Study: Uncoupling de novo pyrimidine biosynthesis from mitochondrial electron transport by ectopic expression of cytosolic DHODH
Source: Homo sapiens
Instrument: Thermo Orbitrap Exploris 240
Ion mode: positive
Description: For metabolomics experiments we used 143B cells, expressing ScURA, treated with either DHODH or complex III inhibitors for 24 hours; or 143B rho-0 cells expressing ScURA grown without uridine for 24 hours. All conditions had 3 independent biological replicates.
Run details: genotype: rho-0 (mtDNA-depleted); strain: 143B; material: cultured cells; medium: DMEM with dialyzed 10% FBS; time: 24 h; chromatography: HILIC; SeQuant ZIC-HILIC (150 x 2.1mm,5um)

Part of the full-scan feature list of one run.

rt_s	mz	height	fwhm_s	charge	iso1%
935	500.801	1.1e5	38	-	-
935	320.866	4.9e4	44	-	-
936	193.998	7.8e5	40	-	-
937	440.863	4.9e5	40	-	-
937	258.891	5.9e5	58	-	-
937	638.810	1.5e5	39	-	-
938	478.819	2.5e5	33	-	-
938	676.767	7.8e4	27	-	-
938	494.793	7.8e4	24	-	-
938	74.097	7.4e4	4	-	-
939	456.837	3.0e5	34	-	-
941	472.811	7.4e4	27	-	-
943	202.925	5.5e4	55	-	-
944	236.909	5.9e5	39	-	-
944	654.785	1.1e5	25	-	-
945	274.865	1.1e5	29	-	-
946	171.113	1.0e6	15	-	-
946	616.827	2.0e5	39	-	-
946	252.883	8.3e4	26	-	-
948	450.829	7.1e4	29	-	-
949	418.881	6.4e5	54	1	4
950	193.998	8.9e5	17	-	-
950	434.855	3.7e5	35	-	-
950	632.803	1.2e5	28	-	-
950	792.793	6.9e4	32	-	-
951	412.873	3.5e5	42	-	-
951	277.095	7.0e4	22	-	-
951	302.896	4.9e4	47	-	-
952	194.085	9.7e5	34	-	-
952	301.942	6.4e4	63	-	-
952	104.071	6.7e5	64	-	-
954	289.237	7.6e4	201	-	-
954	566.857	5.9e4	23	-	-
956	610.820	1.4e5	32	-	-
957	194.085	1.0e6	5	-	-
957	594.845	2.8e5	75	-	-
957	588.838	1.3e5	38	-	-
960	396.899	1.0e6	125	1	3
961	193.998	1.1e6	11	-	-
961	418.869	8.1e4	108	-	-
962	214.927	2.5e5	46	-	-
963	770.811	1.0e5	67	-	-
963	420.857	9.6e4	128	-	-
963	299.258	8.1e4	207	-	-
963	764.796	4.8e4	81	-	-
964	572.863	4.7e5	94	-	-
964	748.829	1.6e5	83	-	-
964	786.784	5.1e4	31	-	-
966	390.891	1.6e5	46	-	-
966	176.966	7.8e4	14	-	-
966	212.088	7.3e4	18	-	-
966	434.846	6.8e4	113	-	-
967	302.976	1.4e5	125	-	-
968	178.975	1.1e5	96	-	-
971	594.832	7.6e4	90	-	-
972	217.998	4.9e4	79	-	-
973	240.152	6.0e4	232	-	-
973	376.921	5.3e4	23	-	-
973	283.263	5.1e4	199	-	-
973	258.978	5.1e4	78	-	-
977	240.143	1.1e5	15	-	-
977	452.819	6.0e4	94	-	-
978	212.089	8.6e4	34	-	-
978	274.915	6.0e4	85	-	-
979	314.944	5.9e4	115	-	-
979	414.863	5.2e4	80	-	-
980	150.112	1.2e5	472	-	-
980	176.976	6.8e4	69	-	-
982	130.086	7.9e4	165	-	-
982	259.975	5.6e4	99	-	-
982	279.960	8.5e4	114	-	-
982	212.149	4.8e4	200	-	-
983	280.994	3.1e5	105	-	-
983	249.917	5.2e4	89	-	-
985	74.098	5.0e4	23	-	-
986	396.887	2.1e5	98	-	-
986	550.869	1.6e5	72	-	-
988	726.847	2.0e5	74	-	-
988	240.143	1.2e5	39	-	-
988	596.821	5.9e4	87	-	-
988	291.942	5.1e4	81	-	-
989	550.881	7.6e5	83	-	-
990	430.837	1.1e5	94	-	-
991	392.915	1.5e5	75	-	-
992	257.978	3.2e5	94	-	-
992	431.835	6.5e4	87	-	-
992	134.081	5.0e4	114	-	-
993	252.144	5.5e4	223	-	-
994	235.966	2.5e5	105	-	-
994	107.070	8.0e4	203	-	-
995	220.935	9.1e5	21	-	-
995	572.850	1.3e5	85	-	-
995	257.948	1.1e5	91	-	-
996	212.098	2.4e5	3	-	-
996	240.144	1.0e5	10	-	-
997	85.076	1.3e5	45	-	-
997	286.213	7.3e4	103	-	-
997	704.863	1.5e5	68	-	-
997	393.920	1.0e5	76	-	-
997	212.089	8.1e4	39	-	-
998	606.801	7.1e4	79	-	-
998	295.937	7.1e4	102	-	-
999	315.942	1.4e5	109	-	-
999	212.102	8.4e4	58	-	-
999	308.091	7.5e4	70	-	-
999	607.799	5.6e4	73	-	-
1000	374.905	1.5e5	80	-	-
1000	195.088	1.3e5	121	-	-
1000	259.966	1.0e5	105	-	-
1000	98.071	7.4e4	50	-	-
1000	176.092	5.8e4	196	-	-
1000	388.181	5.4e4	49	-	-
1001	212.100	1.7e5	8	-	-
1001	390.882	1.1e5	72	-	-
1001	574.826	5.2e4	64	-	-
1002	584.819	7.9e4	70	-	-
1002	296.971	6.6e4	96	-	-
1002	585.817	6.4e4	56	-	-
1003	284.197	6.4e5	100	1	14
1003	398.875	1.3e5	85	-	-
1003	552.857	9.5e4	66	-	-
1003	574.839	8.7e4	79	-	-
1003	106.086	5.8e4	230	-	-
1004	190.107	4.4e5	191	1	14
1005	176.975	7.3e4	64	-	-
1006	239.967	1.7e5	109	-	-
1006	158.961	1.4e5	97	-	-
1006	431.909	9.7e4	75	-	-
1006	353.939	8.8e4	80	-	-
1006	415.931	6.1e4	69	-	-
1007	212.089	8.1e4	13	-	-
1007	101.071	5.6e4	32	-	-
1007	275.222	4.8e4	184	-	-
1008	141.051	5.0e4	53	-	-
1009	528.899	6.2e5	72	1	5
1009	354.939	9.2e4	76	-	-
1009	397.993	6.4e4	51	-	-
1010	566.845	1.1e5	62	-	-
1010	290.944	9.8e4	84	-	-
1011	271.227	1.7e5	195	-	-
1011	588.826	1.1e5	59	-	-
1011	212.103	5.4e4	20	-	-
1011	273.955	1.0e5	82	-	-
1012	255.945	2.6e5	94	-	-
1012	376.893	8.6e4	73	-	-
1013	212.089	8.0e4	20	-	-
1014	212.089	7.8e4	28	-	-
1015	157.988	1.0e5	185	-	-
1015	196.080	8.0e4	118	-	-
1015	103.087	7.2e4	45	-	-
1015	416.873	6.3e4	113	-	-
1017	148.097	1.4e5	229	-	-
1017	409.853	1.0e5	70	-	-
1017	552.845	5.1e4	62	-	-
1018	179.091	1.1e5	341	-	-
1018	171.138	6.0e4	192	-	-
1018	282.991	5.4e4	84	-	-
1019	151.096	4.6e5	786	-	-
1019	240.143	1.2e5	21	-	-
1019	369.962	6.2e4	54	-	-
1019	425.881	5.4e4	80	-	-
1019	222.029	5.1e4	82	-	-
1020	176.967	5.1e4	22	-	-
1021	220.935	9.6e5	17	-	-
1021	275.913	8.4e4	7	-	-
1021	168.069	6.0e4	5	-	-
1023	257.153	1.0e5	88	-	-
1023	408.855	8.6e4	63	-	-
1024	212.099	2.3e5	4	-	-
1024	412.864	1.2e5	94	-	-
1024	214.099	9.4e4	89	-	-
1024	273.917	9.0e4	100	-	-
1024	408.893	5.4e4	72	-	-
1025	610.808	6.6e4	73	-	-
1026	139.018	1.2e5	167	-	-
1026	240.143	1.1e5	23	-	-
1026	73.028	5.4e4	148	-	-
1027	123.040	2.1e5	144	-	-
1027	213.095	7.4e4	84	-	-
1028	159.113	4.9e4	218	-	-
1029	195.123	7.3e5	727	-	-
1029	253.216	5.1e4	205	-	-
1030	97.991	2.0e5	150	-	-
1030	166.107	1.1e5	232	-	-
1032	312.926	5.0e4	103	-	-
1033	193.998	7.2e5	24	-	-
1035	277.927	1.3e5	127	-	-
1035	317.919	5.5e4	127	-	-
1038	156.991	2.7e5	142	-	-
1038	115.964	1.6e5	71	-	-
1038	158.986	1.2e5	58	-	-
1038	117.960	6.5e4	98	-	-
1041	74.098	5.9e4	8	-	-
1043	428.276	8.8e4	46	-	-
1045	240.144	1.2e5	38	-	-
1047	178.107	1.8e5	217	-	-
1047	280.914	6.8e4	66	-	-
1047	276.931	6.1e4	123	-	-
1048	227.201	1.0e5	240	-	-
1049	220.935	1.0e6	78	-	-
1049	290.269	5.8e4	23	-	-
1050	220.133	2.8e5	27	1	16
1050	234.185	1.4e5	26	-	-
1050	293.222	7.7e4	22	-	-
1051	161.096	1.1e5	26	-	-
1051	259.169	5.7e4	26	-	-
1054	87.092	7.0e4	152	-	-
1054	294.865	6.8e4	112	-	-
1054	243.207	6.7e4	29	-	-
1054	438.855	5.7e4	76	-	-
1054	212.164	4.9e4	50	-	-
1055	208.170	1.0e6	10	-	-
1055	410.041	1.2e5	127	-	-
1055	194.154	5.4e4	41	-	-
1056	111.092	1.3e5	106	-	-
1056	298.913	5.5e4	90	-	-
1056	209.165	4.9e4	35	-	-
1057	226.927	5.4e5	5	-	-
1057	304.248	1.2e5	18	-	-
1057	288.253	6.3e4	27	-	-
1058	327.008	3.4e5	24	1	9
1058	331.002	1.0e5	22	-	-
1058	361.343	5.5e4	17	-	-
1058	96.957	5.3e4	112	-	-
1058	372.066	5.3e4	19	-	-
1058	197.128	1.6e5	23	-	-
1058	316.285	1.3e5	20	1	20
1058	259.190	8.7e4	16	-	-
1058	374.063	5.4e4	22	-	-
1059	199.169	1.5e5	31	-	-
1059	238.180	1.2e5	30	-	-
1059	264.253	6.5e4	211	-	-
1059	287.222	6.2e4	17	-	-
1059	196.170	5.0e4	34	-	-
1060	253.191	6.2e4	24	-	-
1061	194.085	1.0e6	5	-	-
1061	104.071	8.3e5	124	-	-
1061	225.168	1.7e5	28	-	-
1061	278.211	7.4e4	16	-	-
1061	316.847	5.2e4	71	-	-
1062	205.086	6.1e4	15	-	-
1062	222.149	5.6e4	18	-	-
1063	223.180	1.8e5	34	-	-
1063	232.181	1.2e5	19	-	-
1063	298.274	7.0e4	19	-	-
1063	244.227	5.3e4	17	-	-
1064	279.159	7.0e5	15	1	16
1064	228.196	2.9e5	52	1	15
1064	324.217	2.1e5	15	1	18
1064	60.056	2.0e5	43	-	-
1064	388.227	1.2e5	18	-	-
1064	100.039	1.1e5	248	-	-
1064	209.154	1.0e5	23	-	-
1064	181.134	8.7e4	30	-	-
1065	149.023	1.9e5	14	-	-
1065	258.243	1.1e5	17	-	-
1065	236.201	8.0e4	20	-	-
1065	235.180	7.6e4	19	-	-
1066	225.196	2.2e5	43	1	14
1067	275.175	2.6e5	16	1	16
1068	245.201	5.9e4	18	-	-
1070	272.258	2.3e5	32	-	-
1070	231.186	1.1e5	19	-	-
1070	371.316	1.1e5	24	-	-
1070	182.118	8.5e4	26	-	-
1071	254.248	7.8e4	15	-	-
1072	247.181	7.1e4	19	-	-
1073	194.085	9.2e5	11	-	-
1073	462.845	6.8e4	67	-	-
1073	340.894	5.6e4	74	-	-
1074	391.284	8.4e4	20	-	-
1075	220.170	8.2e4	16	-	-
1076	419.316	1.2e5	23	1	26
1076	464.374	6.2e4	21	-	-
1076	431.385	5.2e4	17	-	-
1078	146.165	3.2e5	72	-	-
1084	194.085	7.3e5	14	-	-
1084	383.400	1.2e5	16	1	29
1084	681.484	7.7e4	37	-	-
1085	104.071	8.0e5	22	-	-
1085	338.342	5.1e5	18	1	26
1085	310.192	1.4e5	20	1	20
1085	708.512	1.0e5	36	1	51
1086	264.899	2.1e5	87	-	-
1086	162.929	6.4e4	99	-	-
1088	680.481	1.6e5	40	-	-
1090	663.454	8.6e4	41	1	49
1090	432.023	7.5e4	86	-	-
1091	274.274	5.4e4	18	-	-
1093	240.143	1.1e5	328	-	-
1093	112.087	6.1e4	152	-	-
1093	268.893	5.3e4	77	-	-
1095	158.165	6.1e4	139	-	-
1096	286.881	7.4e4	77	-	-
1096	280.873	5.3e4	79	-	-
1097	194.085	6.7e5	11	-	-
1098	171.113	1.0e6	67	-	-
1098	115.123	3.4e5	151	-	-
1099	454.005	5.6e4	76	-	-
1107	104.071	7.4e5	12	-	-
1109	202.922	8.6e4	88	-	-
1117	186.944	5.1e4	94	-	-
1122	128.954	5.2e5	66	-	-
1122	194.085	4.5e5	5	-	-
1123	104.071	7.0e5	10	-	-
1123	234.918	1.8e5	163	-	-
1124	85.076	1.9e5	4	-	-
1124	103.087	1.0e5	4	-	-
1126	186.912	5.5e4	106	-	-
1130	168.946	1.2e5	171	-	-
1133	74.096	5.3e5	35	-	-
1134	128.954	4.6e5	13	-	-
1136	315.301	3.3e5	36	1	19
1136	274.910	1.0e5	112	-	-
1138	184.181	1.2e5	194	-	-
1139	194.085	4.2e5	19	-	-
1142	250.892	5.1e4	127	-	-
1146	104.071	6.7e5	8	-	-
1148	85.076	1.8e5	4	-	-
1148	103.087	1.0e5	4	-	-
1148	98.071	9.8e4	4	-	-
1153	104.071	5.6e5	5	-	-
1156	194.085	4.0e5	7	-	-
1158	104.071	5.8e5	12	-	-
1159	250.217	6.2e4	39	-	-
1167	171.113	6.5e5	4	-	-
1167	104.071	5.5e5	6	-	-
1170	171.113	6.4e5	17	-	-
1170	194.085	3.9e5	6	-	-
1171	83.060	6.1e4	327	-	-
1172	104.071	5.6e5	9	-	-
1177	143.154	7.0e4	200	-	-
1178	104.071	5.4e5	4	-	-
1182	234.077	4.6e5	123	-	-
1183	104.071	5.2e5	6	-	-
1183	194.085	3.2e5	5	-	-
1186	212.212	1.1e5	235	-	-
1187	230.248	6.8e4	41	-	-
1188	194.085	3.3e5	14	-	-
1191	104.071	5.3e5	4	-	-
1195	171.113	6.4e5	10	-	-
1199	85.076	2.7e5	4	-	-
1199	98.071	1.4e5	3	-	-
1199	103.087	1.2e5	4	-	-
1204	171.113	6.5e5	7	-	-
1204	104.071	5.5e5	13	-	-
1205	194.085	3.2e5	8	-	-
1211	171.113	6.9e5	10	-	-
1212	104.071	5.9e5	12	-	-
1218	194.085	3.3e5	19	-	-
1221	171.113	7.2e5	8	-	-
1221	234.077	4.9e5	36	-	-
1228	171.113	7.2e5	6	-	-
1228	104.071	6.4e5	16	-	-
1234	171.113	7.5e5	6	-	-
1237	85.076	5.2e5	4	-	-
1237	103.087	2.3e5	4	-	-
1237	98.071	2.1e5	4	-	-
1238	234.077	5.4e5	10	-	-
1238	171.113	7.8e5	5	-	-
1245	171.113	7.9e5	7	-	-
1245	104.071	6.7e5	7	-	-
1246	194.085	3.4e5	14	-	-
1253	171.113	8.1e5	8	-	-
1255	194.085	3.7e5	13	-	-
1258	234.077	5.6e5	25	-	-
1262	171.113	8.9e5	10	-	-
1264	104.071	6.7e5	11	-	-
1267	85.076	2.3e5	4	-	-
1267	98.071	9.8e4	4	-	-
1267	103.087	8.2e4	5	-	-
1270	171.113	9.3e5	12	-	-
1270	194.085	3.6e5	7	-	-
1275	194.085	3.7e5	4	-	-
1275	104.071	7.4e5	14	-	-
1278	194.085	3.6e5	10	-	-
1283	234.077	6.3e5	14	-	-
1284	171.113	9.5e5	9	-	-
1290	171.113	9.8e5	9	-	-
1295	194.085	3.7e5	15	-	-
1300	171.113	1.0e6	10	-	-
1300	104.071	8.1e5	17	-	-
1300	234.077	6.2e5	17	-	-
1307	104.071	8.5e5	7	-	-
1307	194.085	3.8e5	9	-	-
1311	130.159	1.8e5	108	-	-
1314	194.085	4.1e5	7	-	-
1317	234.077	6.8e5	23	-	-
1320	194.085	4.3e5	9	-	-
1322	104.071	8.5e5	16	-	-
1323	171.113	1.1e6	20	-	-
1324	85.076	3.2e5	4	-	-
1324	103.087	1.1e5	4	-	-
1324	98.071	9.3e4	4	-	-
1328	104.071	8.9e5	7	-	-
1332	234.077	7.1e5	12	-	-
1335	104.071	9.0e5	4	-	-
1343	194.085	4.2e5	15	-	-
1345	104.071	9.4e5	13	-	-
1346	234.077	7.2e5	12	-	-
1352	104.071	9.6e5	8	-	-
1355	194.085	4.3e5	14	-	-
1369	171.113	1.1e6	3	-	-
1369	234.077	8.1e5	17	-	-
1370	194.085	4.3e5	14	-	-
1374	171.149	4.6e5	10	-	-
